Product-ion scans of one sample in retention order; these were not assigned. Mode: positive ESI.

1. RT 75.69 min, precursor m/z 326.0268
mass=308.2599, height=100
mass=266.1642, height=76
mass=267.0122, height=34
mass=265.1619, height=33
mass=309.3672, height=28
mass=307.3761, height=27
mass=291.2879, height=15
mass=280.2831, height=11
mass=269.3215, height=10
mass=182.0585, height=9

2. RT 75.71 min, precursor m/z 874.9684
mass=858.0814, height=100
mass=857.0193, height=51
mass=815.8958, height=32
mass=575.6212, height=19
mass=816.8868, height=19
mass=577.6913, height=11
mass=562.9055, height=11
mass=815.0725, height=9
mass=563.8890, height=8
mass=603.7411, height=8

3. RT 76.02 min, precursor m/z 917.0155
mass=899.9859, height=100
mass=898.8315, height=73
mass=857.9510, height=38
mass=882.0859, height=22
mass=857.2982, height=20
mass=858.7592, height=14
mass=831.7759, height=12
mass=855.2108, height=9
mass=840.6602, height=9
mass=832.8867, height=8

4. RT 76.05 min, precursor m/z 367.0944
mass=255.2162, height=100
mass=349.2975, height=94
mass=289.0591, height=92
mass=168.8487, height=90
mass=143.0127, height=85

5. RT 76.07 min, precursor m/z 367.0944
mass=309.0071, height=100
mass=349.1500, height=46
mass=340.0234, height=28
mass=307.2832, height=9
mass=331.3465, height=8
mass=257.2571, height=7
mass=350.3031, height=5
mass=285.3486, height=5
mass=321.2253, height=5
mass=179.1234, height=4

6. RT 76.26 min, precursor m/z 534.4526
mass=516.5401, height=100
mass=517.3582, height=24
mass=475.4869, height=16
mass=476.4072, height=12
mass=488.5758, height=11
mass=474.2664, height=11
mass=499.4065, height=10
mass=362.4255, height=10
mass=489.4729, height=9
mass=477.3406, height=9

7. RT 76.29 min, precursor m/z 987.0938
mass=970.2457, height=100
mass=969.0551, height=37
mass=883.0026, height=21
mass=926.8730, height=17
mass=783.9647, height=14
mass=678.6084, height=13
mass=838.9508, height=11
mass=902.8525, height=10
mass=952.2548, height=10
mass=857.8082, height=10

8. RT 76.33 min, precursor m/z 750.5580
mass=184.0735, height=100
mass=185.0770, height=22
mass=186.0767, height=9
mass=387.2848, height=7
mass=325.1192, height=4
mass=143.8742, height=3
mass=257.7704, height=3

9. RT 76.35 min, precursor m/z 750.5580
mass=184.0442, height=100
mass=301.3676, height=90
mass=626.8690, height=88
mass=732.7749, height=85
mass=390.4169, height=76
mass=364.3231, height=70
mass=733.8266, height=35
mass=387.3574, height=35
mass=361.4114, height=34
mass=302.3639, height=29

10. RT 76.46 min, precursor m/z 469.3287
mass=452.4568, height=100
mass=451.4287, height=83
mass=439.2914, height=71
mass=409.2129, height=28
mass=430.9217, height=27
mass=430.1774, height=25
mass=450.3588, height=16
mass=329.3157, height=15
mass=427.3315, height=13
mass=410.3944, height=12

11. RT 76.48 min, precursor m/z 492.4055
mass=474.5164, height=100
mass=447.4588, height=86
mass=475.4512, height=61
mass=446.6521, height=20
mass=483.4800, height=18
mass=434.2903, height=16
mass=432.3531, height=16
mass=433.2475, height=14
mass=464.5302, height=10
mass=405.2521, height=10

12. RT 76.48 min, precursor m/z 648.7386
mass=648.7368, height=100
mass=647.7256, height=56
mass=648.5125, height=1
mass=648.3672, height=1
mass=648.9683, height=1
mass=648.9222, height=1

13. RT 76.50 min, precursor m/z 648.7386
mass=630.6744, height=100
mass=631.5504, height=66

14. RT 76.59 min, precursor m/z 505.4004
mass=487.5618, height=100
mass=447.2994, height=20
mass=488.4430, height=20
mass=496.9981, height=19
mass=445.3978, height=11
mass=470.4858, height=9
mass=469.5139, height=9
mass=428.2469, height=8
mass=379.3767, height=7
mass=452.5330, height=7

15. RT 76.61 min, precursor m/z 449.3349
mass=431.4081, height=100
mass=291.2099, height=71
mass=141.0967, height=64
mass=142.1292, height=63
mass=290.1518, height=57
mass=389.3498, height=39
mass=308.2824, height=30
mass=289.2478, height=27
mass=99.0865, height=22
mass=391.2780, height=20

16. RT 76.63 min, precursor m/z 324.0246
mass=264.9876, height=100
mass=264.0034, height=44
mass=222.9771, height=19

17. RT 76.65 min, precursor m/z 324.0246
mass=306.2317, height=100
mass=264.1666, height=38
mass=265.0792, height=36
mass=282.1462, height=17
mass=268.2902, height=17
mass=266.2494, height=15
mass=307.3142, height=13
mass=296.3519, height=12
mass=153.0911, height=12
mass=207.0088, height=10

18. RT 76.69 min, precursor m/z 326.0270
mass=265.9724, height=100
mass=308.2542, height=79
mass=267.1702, height=56
mass=309.3193, height=44
mass=307.2816, height=36
mass=268.1263, height=30
mass=132.1179, height=21
mass=284.2026, height=18
mass=239.2253, height=16
mass=199.9582, height=16

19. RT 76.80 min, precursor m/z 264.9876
mass=247.2572, height=100
mass=133.1565, height=89
mass=132.1233, height=79
mass=207.2394, height=21
mass=223.1020, height=13
mass=219.0766, height=12
mass=121.1407, height=12
mass=248.1775, height=11
mass=205.1838, height=10
mass=133.9994, height=9

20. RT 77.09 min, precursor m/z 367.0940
mass=309.0701, height=100
mass=349.3046, height=58
mass=340.1996, height=33
mass=307.1234, height=16
mass=350.2926, height=9
mass=181.0729, height=8
mass=122.9946, height=6
mass=199.1348, height=5
mass=296.2515, height=5
mass=241.2138, height=5

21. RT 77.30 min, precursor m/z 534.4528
mass=516.6141, height=100
mass=517.4764, height=49
mass=476.5229, height=18
mass=477.4380, height=12
mass=499.4667, height=8
mass=439.3352, height=8
mass=414.6848, height=7
mass=492.3008, height=6
mass=474.4498, height=6
mass=507.5096, height=6

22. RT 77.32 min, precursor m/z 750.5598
mass=184.0736, height=100
mass=185.0768, height=26
mass=186.0770, height=9
mass=626.5873, height=6
mass=387.2940, height=6
mass=451.6600, height=3
mass=254.2675, height=3
mass=234.1734, height=3
mass=271.1879, height=3
mass=213.1482, height=3

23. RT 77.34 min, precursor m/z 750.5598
mass=184.0463, height=100
mass=732.7516, height=94
mass=626.7499, height=81
mass=390.3539, height=62
mass=364.3589, height=57
mass=609.5457, height=37
mass=361.2604, height=22
mass=689.8602, height=22
mass=714.7642, height=19
mass=185.0233, height=19

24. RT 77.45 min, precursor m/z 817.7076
mass=183.9615, height=100
mass=799.7882, height=31
mass=184.9747, height=24
mass=185.9833, height=9
mass=800.7631, height=3

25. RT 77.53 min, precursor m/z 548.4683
mass=475.5331, height=100
mass=531.5610, height=59
mass=530.6187, height=56
mass=489.3366, height=31
mass=474.7649, height=29
mass=490.4289, height=25
mass=540.3769, height=21
mass=306.3173, height=16
mass=488.3426, height=14
mass=297.2778, height=12

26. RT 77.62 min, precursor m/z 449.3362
mass=431.3712, height=100
mass=291.0942, height=42
mass=290.1707, height=39
mass=141.1740, height=25
mass=142.1477, height=23
mass=432.2947, height=21
mass=143.1469, height=20
mass=391.2380, height=20
mass=389.3320, height=19
mass=413.4002, height=19

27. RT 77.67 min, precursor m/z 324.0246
mass=264.9874, height=100
mass=264.0032, height=44
mass=222.9768, height=19

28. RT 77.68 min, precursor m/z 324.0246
mass=306.2405, height=100
mass=264.0084, height=91
mass=305.3044, height=45
mass=265.0363, height=39
mass=282.0414, height=32
mass=307.2529, height=29
mass=282.9465, height=16
mass=266.2163, height=15
mass=222.0886, height=12
mass=179.0232, height=12

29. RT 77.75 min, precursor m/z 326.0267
mass=265.9840, height=100
mass=308.3502, height=51
mass=309.3423, height=36
mass=267.1155, height=29
mass=268.2180, height=22
mass=307.3200, height=19
mass=284.1675, height=17
mass=291.3126, height=12
mass=213.1041, height=9
mass=180.1026, height=9

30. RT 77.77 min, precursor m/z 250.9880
mass=233.2221, height=100
mass=132.1143, height=30
mass=215.1460, height=24
mass=123.0924, height=18
mass=209.1687, height=18
mass=134.1311, height=15
mass=133.1392, height=15
mass=193.0725, height=14
mass=181.1927, height=11
mass=175.0768, height=11

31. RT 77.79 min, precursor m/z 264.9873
mass=222.9771, height=100
mass=223.9783, height=71
mass=224.9791, height=37
mass=264.9870, height=36
mass=221.9929, height=11
mass=132.1384, height=3
mass=207.0032, height=3

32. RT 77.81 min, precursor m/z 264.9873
mass=133.1488, height=100
mass=132.0578, height=75
mass=247.2767, height=53
mass=134.1068, height=23
mass=205.1096, height=20
mass=248.1060, height=11
mass=181.1851, height=10
mass=177.1515, height=9
mass=219.1641, height=9
mass=167.1034, height=8

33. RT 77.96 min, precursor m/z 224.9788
mass=224.9790, height=100
mass=166.9574, height=12
mass=179.0271, height=7
mass=138.0005, height=5
mass=162.0008, height=3
mass=183.1126, height=2
mass=196.9662, height=2
mass=164.9232, height=1
mass=197.0376, height=1
mass=166.9793, height=1

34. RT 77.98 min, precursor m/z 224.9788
mass=179.1165, height=100
mass=207.2246, height=73
mass=183.0367, height=16
mass=167.2097, height=13
mass=184.0794, height=12
mass=165.1543, height=12
mass=125.1419, height=11
mass=155.1359, height=10
mass=197.1415, height=9
mass=208.9708, height=9

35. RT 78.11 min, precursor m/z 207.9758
mass=207.9762, height=100
mass=166.0861, height=2
mass=190.1248, height=1
mass=190.1587, height=1
mass=116.0027, height=1

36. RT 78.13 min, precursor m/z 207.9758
mass=147.1036, height=100
mass=162.1962, height=92
mass=166.0700, height=91
mass=179.1486, height=56
mass=109.0555, height=45
mass=151.8139, height=43
mass=72.0209, height=28

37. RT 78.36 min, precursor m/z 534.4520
mass=516.5284, height=100
mass=517.3945, height=55
mass=476.3381, height=23
mass=499.5838, height=20
mass=525.6381, height=14
mass=324.2815, height=10
mass=393.3770, height=10
mass=475.2551, height=9
mass=511.0385, height=9
mass=488.3464, height=8

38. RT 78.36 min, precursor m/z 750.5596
mass=184.0736, height=100
mass=185.0771, height=21
mass=186.0780, height=12
mass=626.5785, height=8
mass=387.2891, height=5
mass=301.2874, height=4
mass=121.9615, height=4
mass=157.1306, height=4
mass=339.3803, height=3
mass=93.0367, height=3

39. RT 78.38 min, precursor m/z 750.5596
mass=364.3136, height=100
mass=626.7892, height=85
mass=184.0944, height=66
mass=390.3670, height=63
mass=732.7332, height=59
mass=387.4164, height=33
mass=579.8860, height=26
mass=714.8279, height=24
mass=692.5277, height=22
mass=392.4153, height=20

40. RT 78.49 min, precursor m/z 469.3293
mass=452.5051, height=100
mass=451.5495, height=67
mass=409.4572, height=42
mass=329.3078, height=41
mass=430.4047, height=32
mass=431.0125, height=29
mass=411.4590, height=22
mass=410.3555, height=19
mass=330.3240, height=12
mass=427.3888, height=11

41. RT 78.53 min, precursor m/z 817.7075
mass=183.9877, height=100
mass=799.8883, height=32
mass=185.0147, height=21
mass=185.9909, height=9

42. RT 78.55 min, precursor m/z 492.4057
mass=447.4101, height=100
mass=474.4853, height=51
mass=475.4955, height=38
mass=433.3990, height=19
mass=434.1662, height=18
mass=270.2581, height=18
mass=432.2534, height=17
mass=473.3479, height=16
mass=457.3101, height=10
mass=456.3483, height=10

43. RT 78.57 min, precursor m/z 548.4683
mass=475.4767, height=100
mass=530.7342, height=81
mass=531.4915, height=39
mass=490.5743, height=33
mass=540.2983, height=25
mass=305.2821, height=22
mass=489.3805, height=22
mass=488.7068, height=21
mass=471.5266, height=16
mass=491.4739, height=12

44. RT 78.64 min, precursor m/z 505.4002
mass=487.4355, height=100
mass=445.3152, height=34
mass=447.3406, height=30
mass=488.4142, height=28
mass=469.4417, height=20
mass=441.8484, height=9
mass=463.8299, height=7
mass=446.4527, height=7
mass=448.2337, height=7
mass=251.2972, height=7

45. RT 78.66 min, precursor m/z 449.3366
mass=431.4166, height=100
mass=290.1652, height=75
mass=291.1264, height=59
mass=141.0853, height=57
mass=391.2018, height=44
mass=142.0950, height=37
mass=309.3199, height=36
mass=85.0386, height=28
mass=308.2843, height=28
mass=389.2477, height=19

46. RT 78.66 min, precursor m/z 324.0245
mass=264.9875, height=100
mass=264.0034, height=46
mass=222.9771, height=21

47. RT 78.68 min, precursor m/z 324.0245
mass=306.3458, height=100
mass=264.1180, height=74
mass=265.0150, height=69
mass=265.9705, height=27
mass=235.2668, height=16
mass=288.2477, height=11
mass=215.1921, height=10
mass=282.0909, height=10
mass=295.2622, height=9
mass=180.0165, height=9

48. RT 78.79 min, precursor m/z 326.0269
mass=265.9389, height=100
mass=308.3041, height=54
mass=267.1229, height=50
mass=309.3010, height=18
mass=284.2202, height=9
mass=283.3377, height=9
mass=280.3128, height=7
mass=268.1387, height=7
mass=281.2539, height=7
mass=253.2505, height=6

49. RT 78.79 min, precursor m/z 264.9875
mass=222.9770, height=100
mass=264.9871, height=70
mass=223.9783, height=66
mass=224.9791, height=28
mass=221.9931, height=8
mass=207.0033, height=7
mass=247.9719, height=3

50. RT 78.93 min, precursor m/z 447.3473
mass=289.0986, height=100
mass=141.0671, height=86
mass=307.2138, height=37
mass=85.0636, height=23
mass=99.0742, height=20
mass=148.9928, height=8
mass=431.0876, height=4
mass=429.5181, height=4

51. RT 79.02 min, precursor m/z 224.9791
mass=178.9948, height=100
mass=207.1910, height=87
mass=184.0017, height=28
mass=165.1109, height=18
mass=183.0640, height=10
mass=123.0382, height=8
mass=208.1623, height=8
mass=189.0381, height=8
mass=197.0747, height=7
mass=206.1305, height=6

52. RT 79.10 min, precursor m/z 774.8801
mass=774.8782, height=100
mass=184.0735, height=19

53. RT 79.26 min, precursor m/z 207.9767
mass=207.9764, height=100
mass=166.0856, height=2
mass=148.1117, height=1
mass=201.8859, height=1
mass=137.0706, height=1
mass=135.1510, height=1
mass=106.0462, height=1

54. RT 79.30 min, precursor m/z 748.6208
mass=184.0064, height=100
mass=594.6942, height=46
mass=730.5928, height=17
mass=607.6808, height=10
mass=364.2947, height=9
mass=385.2441, height=4
mass=689.2396, height=4
mass=663.7745, height=4
mass=185.0750, height=3
mass=625.7529, height=3

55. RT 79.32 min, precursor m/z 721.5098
mass=703.8527, height=100
mass=184.1028, height=70
mass=704.8182, height=57
mass=661.6815, height=43
mass=685.6420, height=28
mass=597.6978, height=21
mass=676.6023, height=16
mass=501.5841, height=15
mass=598.7274, height=15
mass=575.0439, height=13

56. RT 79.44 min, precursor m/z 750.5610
mass=626.7120, height=100
mass=390.3220, height=79
mass=732.7648, height=71
mass=184.0072, height=48
mass=364.3354, height=42
mass=387.3802, height=39
mass=733.6913, height=24
mass=609.7264, height=23
mass=690.7204, height=14
mass=663.6653, height=13

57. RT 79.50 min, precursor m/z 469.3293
mass=451.4387, height=100
mass=452.5312, height=89
mass=409.2505, height=65
mass=430.6623, height=51
mass=329.1975, height=34
mass=439.9685, height=32
mass=411.3465, height=26
mass=461.0667, height=26
mass=439.3532, height=23
mass=410.3681, height=18

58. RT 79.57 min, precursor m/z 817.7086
mass=183.9768, height=100
mass=799.8108, height=25
mass=185.0264, height=18
mass=185.9902, height=10
mass=800.7139, height=5
mass=758.6384, height=3

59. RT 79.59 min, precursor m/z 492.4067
mass=474.4946, height=100
mass=447.4246, height=76
mass=475.4379, height=67
mass=434.1980, height=21
mass=432.3599, height=19
mass=433.3391, height=17
mass=456.6750, height=11
mass=450.1830, height=11
mass=434.9061, height=9
mass=422.3517, height=8

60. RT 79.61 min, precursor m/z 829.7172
mass=184.0641, height=100
mass=811.9474, height=37
mass=769.7116, height=13
mass=799.6882, height=8
mass=770.5451, height=7
mass=812.7224, height=6
mass=573.5626, height=6
mass=718.3432, height=5
mass=545.6802, height=5
mass=429.3247, height=5

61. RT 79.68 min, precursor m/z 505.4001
mass=487.5144, height=100
mass=447.3960, height=37
mass=445.3682, height=28
mass=488.5392, height=22
mass=497.2736, height=19
mass=443.7175, height=12
mass=486.4900, height=10
mass=420.2453, height=8
mass=446.2707, height=7
mass=496.4274, height=7

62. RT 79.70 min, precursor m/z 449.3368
mass=431.3315, height=100
mass=291.1520, height=64
mass=141.0583, height=63
mass=142.1411, height=55
mass=290.1955, height=43
mass=391.3380, height=35
mass=389.2471, height=26
mass=413.3034, height=25
mass=309.2548, height=23
mass=99.0730, height=23

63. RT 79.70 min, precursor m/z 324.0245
mass=264.9876, height=100
mass=264.0035, height=42
mass=222.9771, height=20

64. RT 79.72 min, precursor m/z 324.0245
mass=264.1352, height=100
mass=305.2498, height=87
mass=265.1381, height=56
mass=266.1823, height=36
mass=180.0477, height=29
mass=179.0739, height=27
mass=282.2114, height=20
mass=191.1835, height=12
mass=109.1350, height=12
mass=288.3590, height=9

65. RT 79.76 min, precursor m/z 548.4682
mass=530.4825, height=100
mass=475.5737, height=88
mass=531.5124, height=74
mass=540.2639, height=27
mass=306.1601, height=19
mass=490.3951, height=17
mass=471.2076, height=16
mass=489.3780, height=12
mass=491.3734, height=12
mass=418.3012, height=11

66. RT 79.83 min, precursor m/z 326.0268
mass=266.1118, height=100
mass=308.2734, height=70
mass=267.1393, height=24
mass=309.2715, height=21
mass=307.3246, height=15
mass=236.1804, height=10
mass=268.0997, height=9
mass=291.3623, height=9
mass=289.3239, height=9
mass=170.1232, height=8

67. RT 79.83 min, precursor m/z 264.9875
mass=222.9771, height=100
mass=223.9783, height=67
mass=264.9870, height=66
mass=224.9790, height=27
mass=221.9932, height=9
mass=207.0032, height=6

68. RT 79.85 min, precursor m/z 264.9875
mass=132.0957, height=100
mass=247.2257, height=99
mass=133.1614, height=79
mass=134.0978, height=32
mass=207.0523, height=25
mass=181.1324, height=14
mass=177.1797, height=12
mass=219.2240, height=11
mass=223.0141, height=10
mass=163.1825, height=10

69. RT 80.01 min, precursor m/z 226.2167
mass=208.1711, height=100
mass=166.1174, height=90
mass=167.1441, height=34
mass=181.2238, height=31
mass=180.1897, height=25
mass=209.2324, height=22
mass=140.1404, height=21
mass=100.1233, height=17
mass=156.1717, height=14
mass=184.2099, height=12

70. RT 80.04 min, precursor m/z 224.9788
mass=207.1566, height=100
mass=179.0092, height=92
mass=184.0214, height=30
mass=183.1665, height=28
mass=123.0489, height=18
mass=197.0183, height=12
mass=189.1340, height=8
mass=181.1697, height=7
mass=168.0916, height=7
mass=153.0828, height=7

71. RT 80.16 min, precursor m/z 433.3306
mass=275.1573, height=100
mass=289.2784, height=71
mass=127.0924, height=68
mass=141.1071, height=66
mass=415.4380, height=60
mass=416.3820, height=43
mass=85.0533, height=39
mass=293.2401, height=35
mass=322.9520, height=33
mass=307.2796, height=28

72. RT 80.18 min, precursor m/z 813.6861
mass=183.9863, height=100
mass=795.9318, height=26
mass=795.3259, height=11
mass=754.8554, height=7
mass=796.8271, height=4

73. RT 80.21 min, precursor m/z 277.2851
mass=146.1473, height=100
mass=132.0716, height=37
mass=259.2789, height=11
mass=203.0403, height=9
mass=260.2019, height=6
mass=219.1836, height=6
mass=179.1640, height=4

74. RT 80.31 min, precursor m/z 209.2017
mass=191.1648, height=100
mass=149.1790, height=23
mass=192.1425, height=19
mass=166.8882, height=17
mass=168.0138, height=14
mass=181.1871, height=11
mass=153.0470, height=10
mass=151.1047, height=10
mass=182.1793, height=10
mass=163.1833, height=9

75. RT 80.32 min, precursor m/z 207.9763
mass=207.9764, height=100
mass=166.0871, height=3
mass=148.1127, height=1
mass=98.9821, height=1

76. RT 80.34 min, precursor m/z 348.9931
mass=203.0143, height=100
mass=124.1389, height=92
mass=155.0464, height=90
mass=181.0220, height=90
mass=194.2309, height=86
mass=305.8705, height=84
mass=152.8504, height=83
mass=302.0604, height=82

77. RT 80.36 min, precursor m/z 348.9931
mass=331.2298, height=100
mass=291.1666, height=37
mass=307.0097, height=32
mass=313.2863, height=30
mass=289.1396, height=27
mass=233.2383, height=20
mass=195.2184, height=18
mass=179.1261, height=13
mass=305.1609, height=11
mass=248.1750, height=11

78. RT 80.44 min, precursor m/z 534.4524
mass=516.6060, height=100
mass=517.5671, height=61
mass=474.1820, height=25
mass=476.4249, height=19
mass=514.6833, height=12
mass=499.6632, height=10
mass=477.4770, height=10
mass=475.3557, height=10
mass=349.9501, height=10
mass=504.5703, height=8

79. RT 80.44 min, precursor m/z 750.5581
mass=184.0736, height=100
mass=185.0769, height=23
mass=626.5834, height=11
mass=186.0783, height=10
mass=387.2848, height=6
mass=701.4370, height=5
mass=422.1815, height=4
mass=287.9572, height=4
mass=705.8526, height=4
mass=392.7814, height=4

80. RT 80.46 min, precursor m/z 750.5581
mass=732.7770, height=100
mass=390.3235, height=84
mass=626.7522, height=70
mass=364.3010, height=69
mass=184.0264, height=56
mass=361.3806, height=36
mass=604.9828, height=28
mass=692.6207, height=26
mass=507.5716, height=23
mass=365.2656, height=23

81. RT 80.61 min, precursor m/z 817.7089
mass=183.9592, height=100
mass=799.8011, height=42
mass=185.0093, height=23
mass=185.9534, height=8
mass=800.8000, height=3
mass=757.6406, height=3

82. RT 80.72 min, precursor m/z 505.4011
mass=487.5085, height=100
mass=447.2245, height=58
mass=445.4904, height=35
mass=496.8366, height=24
mass=486.5664, height=15
mass=429.3426, height=14
mass=488.4474, height=11
mass=443.4945, height=10
mass=428.5172, height=9
mass=323.0259, height=8

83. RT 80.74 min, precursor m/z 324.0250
mass=264.9876, height=100
mass=264.0035, height=46
mass=222.9770, height=20

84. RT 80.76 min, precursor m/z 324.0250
mass=306.2324, height=100
mass=264.1099, height=75
mass=307.1106, height=55
mass=305.3448, height=41
mass=265.1591, height=24
mass=282.1740, height=21
mass=180.0417, height=20
mass=266.1021, height=20
mass=268.3345, height=16
mass=236.2463, height=13

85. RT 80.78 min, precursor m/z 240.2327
mass=181.9838, height=100
mass=181.0698, height=78
mass=222.2141, height=58
mass=180.0919, height=51
mass=223.2196, height=22
mass=206.7932, height=14
mass=140.1257, height=12
mass=155.1549, height=12
mass=86.0764, height=12
mass=199.1417, height=12

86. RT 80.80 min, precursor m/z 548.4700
mass=475.4583, height=100
mass=530.5462, height=62
mass=531.5237, height=51
mass=489.4715, height=32
mass=539.8496, height=25
mass=488.5458, height=23
mass=306.2290, height=21
mass=490.3702, height=18
mass=305.2473, height=14
mass=435.4195, height=8

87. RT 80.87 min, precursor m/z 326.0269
mass=266.1078, height=100
mass=308.3080, height=43
mass=267.0652, height=37
mass=280.2871, height=14
mass=309.2560, height=14
mass=284.0733, height=13
mass=265.2614, height=10
mass=200.0420, height=9
mass=291.3473, height=9
mass=241.1063, height=9

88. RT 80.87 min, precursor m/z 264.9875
mass=222.9771, height=100
mass=264.9872, height=70
mass=223.9783, height=68
mass=224.9791, height=27
mass=221.9930, height=8
mass=207.0033, height=5

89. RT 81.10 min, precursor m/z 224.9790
mass=179.0917, height=100
mass=207.2156, height=56
mass=184.0313, height=54
mass=165.0421, height=23
mass=197.1791, height=21
mass=183.1819, height=18
mass=208.0724, height=16
mass=182.1259, height=14
mass=206.1775, height=13
mass=123.1432, height=9

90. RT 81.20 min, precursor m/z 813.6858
mass=183.9942, height=100
mass=795.8408, height=39
mass=754.8134, height=10
mass=796.7551, height=8
mass=753.6860, height=6
mass=755.7170, height=5
mass=728.5233, height=5

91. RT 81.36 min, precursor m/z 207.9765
mass=207.9765, height=100
mass=166.0864, height=3
mass=190.1234, height=2
mass=190.1587, height=2
mass=148.0757, height=1
mass=186.0771, height=1
mass=97.0779, height=1
mass=113.9415, height=1

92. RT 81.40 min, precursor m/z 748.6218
mass=184.0092, height=100
mass=364.2882, height=11
mass=607.6578, height=9
mass=730.6779, height=8
mass=731.7901, height=6
mass=385.4526, height=4
mass=688.4737, height=3
mass=184.8951, height=3

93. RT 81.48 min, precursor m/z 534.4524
mass=516.5547, height=100
mass=517.5787, height=78
mass=476.2920, height=51
mass=474.0158, height=27
mass=498.4648, height=20
mass=475.4525, height=16
mass=450.0228, height=15
mass=477.3252, height=14
mass=488.3174, height=12
mass=493.3383, height=12

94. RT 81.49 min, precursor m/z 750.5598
mass=184.0736, height=100
mass=185.0773, height=24
mass=186.0775, height=10
mass=626.5844, height=7
mass=670.7377, height=5
mass=101.8928, height=4
mass=594.3022, height=4
mass=266.0058, height=4
mass=177.8945, height=4
mass=639.1377, height=4

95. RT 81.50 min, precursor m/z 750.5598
mass=626.7319, height=100
mass=183.9784, height=63
mass=390.3370, height=62
mass=733.7675, height=56
mass=364.3315, height=42
mass=732.7844, height=26
mass=392.3438, height=20
mass=690.7561, height=19
mass=361.3673, height=16
mass=386.7245, height=15

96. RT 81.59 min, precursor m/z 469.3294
mass=452.4670, height=100
mass=329.2457, height=99
mass=451.4100, height=80
mass=409.2895, height=73
mass=439.4928, height=55
mass=430.4932, height=24
mass=460.9461, height=15
mass=411.3591, height=15
mass=330.2917, height=14
mass=381.3308, height=12

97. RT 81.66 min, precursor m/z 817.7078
mass=184.0451, height=100
mass=799.8728, height=32
mass=185.0148, height=20
mass=800.8003, height=7
mass=186.0872, height=5
mass=677.2207, height=4
mass=758.9081, height=3

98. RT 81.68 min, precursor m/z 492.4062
mass=447.4798, height=100
mass=474.5165, height=82
mass=432.2808, height=75
mass=434.3754, height=47
mass=483.9710, height=43
mass=475.3884, height=37
mass=270.2316, height=27
mass=407.2475, height=24
mass=175.1116, height=15
mass=484.7182, height=13

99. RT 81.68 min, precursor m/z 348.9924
mass=288.9822, height=100
mass=179.0278, height=49
mass=282.2303, height=37
mass=147.8078, height=34
mass=138.0003, height=33

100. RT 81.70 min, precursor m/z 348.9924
mass=331.3303, height=100
mass=291.3043, height=26
mass=289.2664, height=25
mass=167.0336, height=18
mass=217.0602, height=15
mass=119.0999, height=14
mass=225.2098, height=14
mass=163.1046, height=12
mass=182.1994, height=11
mass=195.2191, height=11

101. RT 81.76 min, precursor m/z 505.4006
mass=487.4888, height=100
mass=445.1866, height=29
mass=447.3607, height=27
mass=496.8744, height=15
mass=459.4931, height=13
mass=469.4253, height=12
mass=393.4617, height=10
mass=420.0966, height=10
mass=461.4397, height=10
mass=431.3979, height=8

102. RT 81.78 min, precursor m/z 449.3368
mass=431.4424, height=100
mass=290.2458, height=55
mass=142.1490, height=48
mass=141.0931, height=39
mass=291.1830, height=34
mass=309.2637, height=32
mass=289.2615, height=27
mass=391.2654, height=26
mass=389.3383, height=21
mass=308.2817, height=15

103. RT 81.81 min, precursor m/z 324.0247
mass=306.3094, height=100
mass=264.0995, height=82
mass=305.2212, height=51
mass=264.9803, height=29
mass=266.0251, height=21
mass=278.2813, height=20
mass=307.2831, height=14
mass=253.2967, height=11
mass=263.1393, height=11
mass=288.2503, height=10

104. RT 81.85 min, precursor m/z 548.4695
mass=475.4361, height=100
mass=531.3563, height=79
mass=530.5443, height=49
mass=540.0337, height=44
mass=489.2869, height=27
mass=488.4343, height=22
mass=490.2537, height=18
mass=474.4873, height=14
mass=306.1963, height=9
mass=540.6470, height=9

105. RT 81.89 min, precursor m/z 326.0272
mass=266.9896, height=100
mass=266.0058, height=41
mass=224.9791, height=36
mass=223.9782, height=5
mass=222.9943, height=3

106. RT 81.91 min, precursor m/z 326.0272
mass=265.9816, height=100
mass=308.3728, height=72
mass=267.0917, height=35
mass=309.1884, height=26
mass=284.1451, height=17
mass=290.1397, height=13
mass=268.1705, height=12
mass=241.1460, height=10
mass=282.2864, height=9
mass=220.1283, height=7

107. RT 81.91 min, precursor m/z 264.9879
mass=222.9771, height=100
mass=264.9871, height=72
mass=223.9783, height=66
mass=224.9791, height=27
mass=221.9929, height=7
mass=207.0035, height=6
mass=247.9720, height=3

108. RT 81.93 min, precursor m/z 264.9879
mass=247.1753, height=100
mass=133.0045, height=90
mass=132.0676, height=81
mass=204.9478, height=31
mass=223.1975, height=21
mass=123.0724, height=15
mass=134.1764, height=11
mass=207.1522, height=11
mass=181.0621, height=10
mass=149.1672, height=10

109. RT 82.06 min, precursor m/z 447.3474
mass=289.1360, height=100
mass=141.0887, height=73
mass=307.2115, height=39
mass=85.0210, height=23
mass=99.1211, height=20
mass=148.9707, height=8
mass=429.4864, height=4

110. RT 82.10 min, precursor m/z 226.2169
mass=166.1282, height=100
mass=208.1890, height=67
mass=167.2055, height=27
mass=86.1108, height=21
mass=181.1259, height=21
mass=180.1136, height=18
mass=185.0805, height=15
mass=184.1316, height=14
mass=156.1807, height=10
mass=199.0099, height=9

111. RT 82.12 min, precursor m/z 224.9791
mass=179.0965, height=100
mass=207.1263, height=83
mass=167.0487, height=16
mass=183.9973, height=15
mass=151.0972, height=11
mass=183.0894, height=10
mass=123.1011, height=9
mass=182.1172, height=9
mass=139.0761, height=8
mass=197.1050, height=7

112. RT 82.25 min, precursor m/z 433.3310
mass=275.0830, height=100
mass=289.2411, height=76
mass=126.9897, height=69
mass=141.0524, height=53
mass=415.3745, height=52
mass=375.3953, height=42
mass=85.0776, height=38
mass=323.0496, height=35
mass=416.3026, height=29
mass=148.9802, height=28

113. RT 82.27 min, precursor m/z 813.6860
mass=183.9448, height=100
mass=795.8127, height=41
mass=754.6427, height=14
mass=753.5834, height=10
mass=728.4519, height=7
mass=796.6890, height=7
mass=755.9145, height=6
mass=630.7166, height=4
mass=605.7615, height=4

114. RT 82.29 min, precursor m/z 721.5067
mass=183.9756, height=100
mass=703.8564, height=52
mass=661.4704, height=47
mass=702.9420, height=41
mass=663.3895, height=33
mass=705.7786, height=29
mass=551.6199, height=29
mass=591.3162, height=27
mass=595.5844, height=26
mass=704.7443, height=25

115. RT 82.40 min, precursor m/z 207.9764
mass=207.9763, height=100
mass=166.0872, height=2
mass=190.1593, height=2
mass=166.1590, height=1
mass=166.1221, height=1
mass=148.1125, height=1
mass=133.1181, height=1
mass=161.9751, height=1
mass=113.9351, height=1

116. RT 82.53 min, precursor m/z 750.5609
mass=184.0736, height=100
mass=185.0771, height=16
mass=186.0786, height=12
mass=626.5862, height=9
mass=740.3865, height=5
mass=419.6751, height=4
mass=238.8941, height=4
mass=263.9242, height=4
mass=601.2269, height=4
mass=238.0267, height=4

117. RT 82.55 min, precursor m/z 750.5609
mass=626.7803, height=100
mass=732.7656, height=83
mass=387.3557, height=53
mass=390.3854, height=51
mass=184.0702, height=42
mass=691.2955, height=29
mass=185.1302, height=25
mass=707.5095, height=20
mass=663.7929, height=17
mass=603.6829, height=16

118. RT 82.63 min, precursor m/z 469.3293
mass=452.4919, height=100
mass=329.2512, height=91
mass=451.3643, height=79
mass=409.3869, height=43
mass=411.2968, height=39
mass=439.5170, height=19
mass=430.4875, height=12
mass=410.3837, height=12
mass=461.0387, height=11
mass=426.2508, height=10

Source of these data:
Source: Homo sapiens
Acquired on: LTQ Orbitrap Velos
Run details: time: 24 h; treatment: icMERS-CoV infection; material: primary lung fibroblasts; method: lipidomics LC-MS/MS, positive mode, HSS T3, LTQ Orbitrap Velos
Dataset: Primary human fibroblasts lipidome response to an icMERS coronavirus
